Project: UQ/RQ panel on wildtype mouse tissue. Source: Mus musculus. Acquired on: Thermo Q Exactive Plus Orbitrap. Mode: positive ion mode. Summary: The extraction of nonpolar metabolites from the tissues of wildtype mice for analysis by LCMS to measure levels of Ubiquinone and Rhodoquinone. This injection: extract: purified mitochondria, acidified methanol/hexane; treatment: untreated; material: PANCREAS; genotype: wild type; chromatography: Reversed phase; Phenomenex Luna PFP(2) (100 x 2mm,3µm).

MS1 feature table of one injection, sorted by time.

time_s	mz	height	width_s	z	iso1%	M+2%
44	908.503	2.7e4	3	-	-	-
44	708.491	2.5e4	1	-	-	-
44	809.615	5.3e4	27	-	-	-
44	749.598	3.5e4	28	-	-	-
44	850.563	6.7e4	9	1	47	-
44	762.709	2.8e4	12	1	59	-
44	762.887	2.4e4	2	-	-	-
44	630.547	7.8e4	134	1	34	-
44	806.580	5.5e4	40	-	-	-
44	880.589	5.2e4	3	-	-	-
44	884.537	4.4e4	10	-	-	-
44	929.588	3.6e4	1	-	-	-
44	824.561	2.9e4	3	-	-	-
44	890.588	4.2e4	1	-	-	-
44	848.566	3.6e4	6	-	-	-
45	878.564	6.4e4	4	-	-	-
45	892.483	3.0e4	1	-	-	-
45	856.563	2.9e4	3	1	62	-
45	772.505	8.4e4	3	-	-	-
45	886.551	5.7e4	14	-	-	-
45	900.549	3.3e4	16	-	-	-
45	734.842	3.1e4	63	-	-	-
45	934.533	3.0e4	14	1	49	-
45	875.727	2.6e4	3	-	-	-
45	886.557	5.3e4	1	-	-	-
45	789.920	2.4e4	5	-	-	-
45	926.539	6.6e4	3	-	-	-
45	827.579	6.3e4	4	-	-	-
45	773.513	4.0e4	3	-	-	-
45	788.856	3.6e4	1	-	-	-
45	801.547	3.4e4	3	-	-	-
45	797.573	2.8e4	8	-	-	-
45	897.489	2.7e4	8	-	-	-
45	761.875	2.6e4	15	-	-	-
45	833.437	2.4e4	1	-	-	-
45	880.598	3.8e4	1	-	-	-
45	734.670	5.9e4	1	1	48	-
45	927.527	3.5e4	7	-	-	-
46	896.483	2.3e4	7	-	-	-
46	930.593	2.5e4	3	-	-	-
46	602.442	2.4e4	1	1	43	-
46	835.602	7.0e4	5	-	-	-
46	807.568	2.5e4	1	-	-	-
46	851.551	2.4e4	1	-	-	-
46	928.580	5.7e4	3	-	-	-
46	882.487	2.9e4	6	-	-	-
47	890.595	4.1e4	24	-	-	-
47	704.560	3.4e4	43	-	-	-
47	753.557	3.3e4	11	-	-	-
47	834.255	2.5e4	1	-	-	-
47	819.609	5.2e4	2	-	-	-
47	844.585	2.9e4	3	-	-	-
47	891.443	4.0e4	2	-	-	-
47	926.521	4.7e4	18	-	-	-
47	708.493	2.8e4	2	-	-	-
48	807.581	2.8e4	2	-	-	-
48	834.239	2.3e4	2	-	-	-
48	852.515	3.0e4	2	-	-	-
48	893.452	2.7e4	1	-	-	-
48	816.676	4.7e4	1	-	-	-
48	702.539	2.9e4	19	-	-	-
48	884.533	3.4e4	1	-	-	-
49	732.581	6.9e4	13	-	-	-
49	844.502	2.6e4	3	-	-	-
49	822.545	2.5e4	2	1	63	-
49	708.498	2.6e4	2	1	52	-
49	822.553	3.1e4	9	-	-	-
49	660.489	2.9e4	3	-	-	-
49	749.543	2.5e4	2	-	-	-
49	717.532	2.4e4	1	-	-	-
50	891.469	4.1e4	3	-	-	-
50	856.591	2.5e4	1	-	-	-
50	815.539	3.4e4	24	-	-	-
50	616.465	3.5e4	3	-	-	-
51	804.563	2.8e4	38	-	-	-
51	864.542	4.0e4	6	-	-	-
51	828.533	2.9e4	5	-	-	-
51	844.587	2.6e4	1	-	-	-
51	816.678	5.2e4	5	-	-	-
51	884.549	3.9e4	3	-	-	-
51	907.624	5.5e4	2	-	-	-
51	848.570	2.8e4	10	-	-	-
51	850.567	5.2e4	6	-	-	-
51	816.695	5.2e4	4	-	-	-
51	856.557	2.4e4	2	-	-	-
52	932.497	3.3e4	5	-	-	-
52	834.254	2.9e4	2	-	-	-
52	891.442	4.5e4	5	-	-	-
52	762.886	2.3e4	1	-	-	-
52	835.601	6.7e4	7	-	-	-
52	753.559	3.6e4	5	-	-	-
52	852.496	3.2e4	2	-	-	-
52	807.581	3.0e4	3	-	-	-
52	912.555	3.1e4	2	-	-	-
52	760.808	3.6e4	3	-	-	-
52	817.677	2.5e4	4	-	-	-
52	880.595	3.2e4	2	-	-	-
53	749.527	2.3e4	3	-	-	-
53	820.592	3.6e4	6	-	-	-
53	886.559	4.4e4	1	-	-	-
53	882.489	2.5e4	2	-	-	-
54	929.600	3.3e4	11	-	-	-
54	820.578	3.1e4	2	-	-	-
54	754.549	3.1e4	19	-	-	-
54	807.567	2.9e4	3	-	-	-
54	836.214	2.8e4	3	-	-	-
54	816.567	4.7e4	44	-	-	-
54	878.558	5.5e4	4	-	-	-
55	892.454	3.8e4	12	-	-	-
55	893.475	2.5e4	2	-	-	-
55	928.580	5.4e4	3	-	-	-
55	820.592	3.3e4	1	-	-	-
55	834.257	2.8e4	1	-	-	-
55	927.531	2.4e4	4	-	-	-
55	709.494	4.7e4	2	-	-	-
55	674.504	2.3e4	3	1	33	-
55	908.640	2.6e4	2	-	-	-
56	754.551	2.6e4	25	-	-	-
56	826.589	3.2e4	10	-	-	-
56	848.557	2.5e4	2	-	-	-
56	912.584	3.7e4	5	-	-	-
56	864.639	5.9e4	1	-	-	-
57	854.589	4.5e4	15	-	-	-
57	878.545	4.5e4	1	-	-	-
57	828.531	3.0e4	4	-	-	-
57	880.597	3.0e4	1	-	-	-
57	865.632	3.0e4	1	-	-	-
57	807.585	2.7e4	2	-	-	-
57	891.471	4.1e4	1	-	-	-
57	702.512	3.4e4	1	-	-	-
57	912.558	3.0e4	1	-	-	-
57	817.562	2.3e4	3	-	-	-
57	665.463	5.5e4	2	1	26	-
57	932.508	2.8e4	4	-	-	-
57	927.523	2.5e4	14	-	-	-
57	907.592	5.5e4	19	-	-	-
57	928.611	5.3e4	5	-	-	-
57	772.618	3.3e4	12	-	-	-
57	807.579	3.0e4	2	-	-	-
57	894.442	2.6e4	2	-	-	-
57	907.620	5.1e4	2	-	-	-
58	882.502	2.3e4	4	-	-	-
58	855.592	2.4e4	1	-	-	-
58	864.550	2.6e4	1	-	-	-
58	830.554	2.5e4	5	-	-	-
59	856.572	2.8e4	1	-	-	-
59	873.572	2.6e4	3	-	-	-
59	748.615	8.1e4	2	-	-	-
59	658.474	3.4e4	2	1	45	-
59	788.857	2.9e4	1	-	-	-
59	816.696	5.6e4	6	-	-	-
59	891.442	4.7e4	2	-	-	-
59	901.542	2.5e4	4	-	-	-
59	822.567	2.4e4	3	-	-	-
59	807.568	2.5e4	1	-	-	-
60	822.556	2.9e4	3	-	-	-
60	601.524	2.6e4	2	-	-	-
60	928.611	5.4e4	6	-	-	-
60	912.559	3.0e4	3	-	-	-
60	807.589	2.5e4	1	-	-	-
60	851.565	2.8e4	2	-	-	-
60	614.441	3.6e4	2	-	-	-
60	875.738	3.2e4	4	-	-	-
60	893.449	2.9e4	2	-	-	-
61	886.551	5.3e4	44	-	-	-
61	760.875	3.9e4	2	-	-	-
61	929.595	3.0e4	3	-	-	-
61	722.499	6.1e4	5	-	-	-
61	892.482	3.1e4	1	-	-	-
61	929.576	2.8e4	1	-	-	-
61	932.498	2.8e4	3	-	-	-
61	892.456	3.5e4	1	-	-	-
61	815.680	8.3e4	1	-	-	-
61	816.694	5.3e4	2	-	-	-
62	891.470	4.1e4	5	-	-	-
62	856.562	2.5e4	1	-	-	-
62	932.515	2.8e4	2	-	-	-
62	878.544	5.0e4	3	-	-	-
62	798.531	3.2e4	10	-	-	-
63	690.526	2.9e4	2	-	-	-
63	723.510	2.9e4	4	-	-	-
63	601.511	2.4e4	3	-	-	-
63	932.496	3.2e4	2	-	-	-
63	833.590	3.0e4	6	-	-	-
63	875.741	3.0e4	2	-	-	-
63	848.560	2.9e4	1	-	-	-
63	826.575	2.4e4	1	-	-	-
63	678.477	7.3e4	4	-	-	-
63	892.450	3.2e4	2	-	-	-
64	844.602	2.7e4	2	-	-	-
64	882.491	2.6e4	4	-	-	-
64	929.584	3.0e4	1	-	-	-
64	880.599	3.2e4	2	-	-	-
64	733.574	2.4e4	3	-	-	-
64	816.696	5.9e4	9	-	-	-
64	781.583	3.8e4	3	-	-	-
64	601.474	3.6e4	1	-	-	-
64	820.587	3.5e4	11	-	-	-
64	679.480	3.2e4	5	-	-	-
64	856.560	2.3e4	1	-	-	-
64	826.588	3.1e4	5	-	-	-
64	875.728	2.9e4	4	-	-	-
64	907.627	4.8e4	2	-	-	-
64	852.504	3.7e4	14	-	-	-
64	912.583	3.6e4	8	-	-	-
64	836.214	3.3e4	61	-	-	-
65	891.442	4.1e4	2	-	-	-
65	753.558	3.3e4	11	-	-	-
65	635.457	3.2e4	4	1	32	-
65	873.565	2.9e4	7	-	-	-
65	958.525	2.5e4	31	-	-	-
65	878.527	4.5e4	2	-	-	-
65	822.552	2.8e4	3	-	-	-
65	893.451	2.5e4	2	-	-	-
65	834.240	2.4e4	4	-	-	-
65	894.452	2.4e4	1	-	-	-
65	835.603	6.8e4	15	-	-	-
65	900.549	2.6e4	9	-	-	-
66	815.701	8.0e4	3	-	-	-
66	634.453	7.6e4	5	-	-	-
66	816.562	3.1e4	2	-	-	-
66	878.564	4.3e4	1	-	-	-
66	892.455	3.9e4	8	-	-	-
66	901.530	2.3e4	3	-	-	-
66	865.565	2.4e4	4	-	-	-
66	880.597	2.8e4	1	-	-	-
66	802.641	2.6e4	12	-	-	-
66	873.576	2.3e4	2	-	-	-
66	928.581	4.6e4	6	-	-	-
66	932.490	2.7e4	1	-	-	-
67	749.604	2.6e4	3	-	-	-
67	893.469	2.4e4	1	-	-	-
67	901.541	2.3e4	3	-	-	-
67	850.566	5.4e4	11	-	-	-
67	836.282	3.0e4	14	-	-	-
67	733.589	2.8e4	5	-	-	-
67	872.569	4.3e4	48	-	-	-
67	852.507	3.5e4	4	-	-	-
67	926.540	4.1e4	2	-	-	-
67	704.551	3.0e4	2	-	-	-
68	907.624	5.9e4	2	-	-	-
68	834.510	4.9e4	2	-	-	-
68	856.529	2.8e4	3	-	-	-
68	822.569	2.6e4	2	-	-	-
68	932.494	2.4e4	2	-	-	-
69	891.443	4.1e4	1	-	-	-
69	926.520	4.8e4	32	-	-	-
69	893.453	3.0e4	5	-	-	-
69	848.569	2.8e4	5	-	-	-
69	828.532	2.8e4	1	-	-	-
69	878.547	4.4e4	2	-	-	-
69	854.592	2.7e4	2	-	-	-
70	833.584	2.5e4	9	-	-	-
70	873.570	2.4e4	4	-	-	-
70	815.544	2.7e4	4	-	-	-
70	863.551	5.7e4	7	-	-	-
70	891.470	4.2e4	22	-	-	-
70	968.495	2.5e4	4	-	-	-
70	856.509	2.7e4	1	-	-	-
71	658.511	6.3e4	7	1	39	-
71	851.561	2.6e4	6	-	-	-
71	836.283	3.4e4	12	-	-	-
71	927.523	2.7e4	17	-	-	-
71	702.539	5.4e4	11	1	48	-
71	743.544	3.5e4	28	-	-	-
71	844.591	2.5e4	2	-	-	-
71	799.538	2.4e4	2	-	-	-
71	907.593	5.2e4	1	-	-	-
71	600.513	3.6e4	14	-	-	-
71	929.587	3.2e4	1	-	-	-
71	932.511	2.7e4	3	-	-	-
71	601.524	2.6e4	2	1	41	-
72	749.597	3.7e4	4	-	-	-
72	873.561	2.6e4	5	-	-	-
72	850.568	4.8e4	5	-	-	-
72	616.451	3.9e4	3	1	34	-
72	892.477	4.4e4	2	-	-	-
72	760.874	3.5e4	3	-	-	-
72	815.543	2.7e4	1	-	-	-
72	901.533	2.5e4	6	-	-	-
73	878.552	4.3e4	2	-	-	-
73	834.245	2.4e4	1	-	-	-
73	928.581	5.5e4	4	-	-	-
73	852.505	3.4e4	2	-	-	-
73	828.526	2.8e4	2	-	-	-
73	892.656	4.0e4	2	1	62	-
73	844.603	3.0e4	4	-	-	-
73	893.474	2.3e4	3	1	84	-
74	890.625	2.8e4	2	-	-	-
74	907.625	5.3e4	4	-	-	-
74	760.874	3.3e4	1	-	-	-
74	833.585	2.8e4	3	-	-	-
74	822.551	2.3e4	4	-	-	-
74	820.581	3.7e4	3	-	-	-
74	830.554	2.3e4	5	-	-	-
74	878.545	4.6e4	1	-	-	-
74	892.669	3.6e4	3	-	-	-
74	798.532	3.3e4	5	-	-	-
74	804.568	2.6e4	1	-	-	-
75	892.464	3.5e4	3	-	-	-
75	816.687	5.1e4	4	-	-	-
75	873.573	2.7e4	2	-	-	-
75	760.874	3.4e4	1	-	-	-
76	815.545	2.6e4	1	-	-	-
76	890.623	3.8e4	1	-	-	-
76	848.644	6.4e4	2	-	-	-
76	850.550	4.3e4	1	-	-	-
76	826.587	3.1e4	5	-	-	-
76	912.585	3.3e4	8	-	-	-
77	797.563	2.5e4	2	-	-	-
77	863.550	5.5e4	11	-	-	-
77	928.581	4.3e4	2	-	-	-
77	912.558	2.9e4	2	-	-	-
77	873.565	2.6e4	4	-	-	-
77	815.704	8.4e4	4	-	-	-
77	856.564	3.0e4	1	-	-	-
77	907.595	5.0e4	5	-	-	-
77	835.627	6.5e4	1	-	-	-
77	892.458	3.4e4	3	-	-	-
78	932.502	2.8e4	3	-	-	-
78	854.580	2.6e4	1	-	-	-
78	850.557	4.4e4	6	-	-	-
78	804.604	8.1e4	3	1	46	-
78	864.544	3.7e4	28	-	-	-
78	834.251	3.0e4	7	-	-	-
78	732.585	6.0e4	2	-	-	-
78	852.504	3.9e4	6	-	-	-
78	890.624	3.1e4	1	-	-	-
78	802.641	2.6e4	9	-	-	-
78	875.736	3.1e4	12	-	-	-
78	851.577	2.5e4	2	-	-	-
79	760.874	3.5e4	4	-	-	-
79	753.561	3.3e4	16	-	-	-
79	933.535	2.9e4	53	-	-	-
79	601.523	2.5e4	3	-	-	-
79	822.553	3.0e4	6	-	-	-
79	968.492	2.3e4	17	-	-	-
79	907.624	5.1e4	2	-	-	-
79	878.567	3.8e4	2	-	-	-
79	884.535	4.2e4	37	-	-	-
79	852.516	3.0e4	2	-	-	-
79	875.740	3.0e4	3	-	-	-
79	890.594	4.2e4	9	-	-	-
79	797.587	3.3e4	1	-	-	-
79	807.584	2.8e4	6	-	-	-
79	820.581	3.0e4	3	-	-	-
79	854.570	2.3e4	1	-	-	-
80	835.629	6.3e4	1	-	-	-
80	828.523	2.9e4	2	-	-	-
80	815.545	2.4e4	3	-	-	-
80	892.453	3.2e4	2	-	-	-
80	878.545	4.4e4	2	-	-	-
80	901.544	2.4e4	27	-	-	-
81	804.589	3.3e4	1	-	-	-
81	807.567	2.6e4	3	-	-	-
81	918.547	2.4e4	3	-	-	-
81	820.596	2.7e4	3	-	-	-
81	928.612	5.0e4	2	-	-	-
81	932.491	2.7e4	1	-	-	-
81	851.570	2.6e4	3	-	-	-
81	907.624	5.1e4	4	-	-	-
82	815.701	8.0e4	2	-	-	-
82	797.575	2.6e4	8	-	-	-
82	852.517	2.8e4	1	-	-	-
82	892.480	2.9e4	1	-	-	-
82	804.571	2.7e4	3	-	-	-
82	835.627	5.8e4	1	-	-	-
82	834.241	2.6e4	3	-	-	-
83	753.563	3.4e4	4	-	-	-
83	817.677	2.6e4	3	-	-	-
83	950.696	4.3e4	3	-	-	-
84	760.874	3.5e4	3	-	-	-
84	804.562	2.5e4	2	-	-	-
84	873.567	2.7e4	14	-	-	-
84	852.504	3.6e4	3	-	-	-
84	830.551	2.6e4	1	-	-	-
84	802.644	2.5e4	2	-	-	-
84	809.615	5.1e4	24	-	-	-
84	932.499	2.8e4	1	-	-	-
85	835.602	6.8e4	11	-	-	-
85	878.533	3.9e4	1	-	-	-
85	882.491	2.5e4	1	-	-	-
85	933.521	2.4e4	1	1	82	-
85	928.612	5.0e4	5	-	-	-
85	781.581	4.8e4	22	-	-	-
85	820.580	3.3e4	1	-	-	-
85	844.618	3.2e4	2	-	-	-
86	862.510	5.3e4	2	-	-	-
86	799.546	2.4e4	8	-	-	-
86	674.530	3.0e4	3	-	-	-
86	836.282	2.9e4	3	-	-	-
86	890.591	4.1e4	3	-	-	-
86	852.515	3.1e4	3	-	-	-
86	828.528	2.9e4	8	-	-	-
86	900.548	2.9e4	14	-	-	-
86	717.545	2.5e4	1	-	-	-
86	907.642	4.3e4	2	-	-	-
86	863.534	4.4e4	1	-	-	-
87	892.454	3.6e4	6	-	-	-
87	807.587	3.2e4	2	-	-	-
